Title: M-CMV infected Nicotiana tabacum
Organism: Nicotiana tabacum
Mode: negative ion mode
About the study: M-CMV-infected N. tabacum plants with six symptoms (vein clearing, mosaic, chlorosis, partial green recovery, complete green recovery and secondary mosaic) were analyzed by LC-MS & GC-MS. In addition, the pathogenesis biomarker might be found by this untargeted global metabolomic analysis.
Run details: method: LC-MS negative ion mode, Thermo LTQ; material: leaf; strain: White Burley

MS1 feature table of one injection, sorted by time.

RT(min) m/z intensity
2.46 238.9 1.9e3
2.46 509.2 1.1e3
2.46 270.2 6.4e2
2.46 421.1 4.7e3
2.46 263.2 9.9e2
2.46 401.1 8.9e2
2.46 372.3 6.3e2
2.46 476.2 6.2e2
2.46 537.2 6.0e2
2.47 254.4 1.8e3
2.47 515.0 1.6e3
2.47 277.2 1.0e3
2.48 375.2 8.1e2
2.48 629.5 5.1e2
2.49 391.1 9.9e2
2.49 259.1 8.4e2
2.49 435.1 8.3e2
2.49 397.1 6.6e2
2.49 527.1 6.2e2
2.49 480.2 5.4e2
2.49 528.2 5.3e2
2.50 417.3 2.6e3
2.50 373.1 9.8e2
2.50 275.1 8.5e2
2.51 679.7 7.1e2
2.51 206.1 1.1e3
2.51 430.3 6.2e2
2.51 517.3 6.1e2
2.51 522.2 5.9e2
2.52 521.3 7.5e2
2.52 356.1 6.9e2
2.52 110.1 5.8e2
2.52 425.2 5.8e2
2.53 191.0 3.7e3
2.53 416.3 6.4e2
2.54 111.1 1.9e3
2.54 344.3 1.2e3
2.55 261.1 2.8e3
2.55 367.1 1.5e3
2.55 160.2 1.2e3
2.55 244.5 6.7e2
2.55 439.1 6.3e2
2.55 314.2 5.7e2
2.56 397.2 1.1e3
2.56 433.3 1.0e3
2.56 313.1 7.5e2
2.56 503.1 5.7e2
2.56 282.3 5.4e2
2.57 361.2 1.2e3
2.57 125.2 4.4e3
2.57 90.3 3.4e3
2.57 357.3 1.6e3
2.57 271.2 7.9e2
2.57 714.4 6.0e2
2.57 452.4 5.2e2
2.58 499.4 1.8e3
2.58 563.3 1.2e3
2.58 320.2 5.9e2
2.59 156.2 8.3e2
2.59 427.2 6.4e2
2.60 405.1 1.9e3
2.60 403.1 7.7e2
2.61 375.1 6.8e2
2.62 214.1 2.1e3
2.62 442.2 1.1e3
2.62 215.1 1.1e3
2.62 291.2 7.9e2
2.62 314.2 7.7e2
2.62 443.2 6.3e2
2.62 510.8 5.1e2
2.62 371.2 4.5e3
2.62 414.6 6.5e2
2.62 429.2 6.0e2
2.62 385.1 5.2e2
2.62 518.2 5.1e2
2.63 351.2 1.5e3
2.63 263.2 7.6e2
2.63 342.2 7.3e2
2.63 376.2 5.6e2
2.63 343.2 5.6e2
2.64 269.1 2.4e3
2.64 859.2 1.2e3
2.64 370.3 1.1e3
2.64 335.2 7.8e2
2.64 317.5 7.1e2
2.64 310.4 6.8e2
2.64 331.2 5.8e2
2.65 354.7 2.7e3
2.65 463.2 2.5e3
2.65 311.1 2.0e3
2.67 318.7 2.8e3
2.67 365.1 2.3e3
2.67 243.0 2.3e3
2.67 359.1 5.9e2
2.68 481.2 2.8e3
2.68 467.2 1.7e3
2.68 225.0 1.6e3
2.68 337.3 7.6e2
2.68 338.1 7.5e2
2.68 214.0 2.0e3
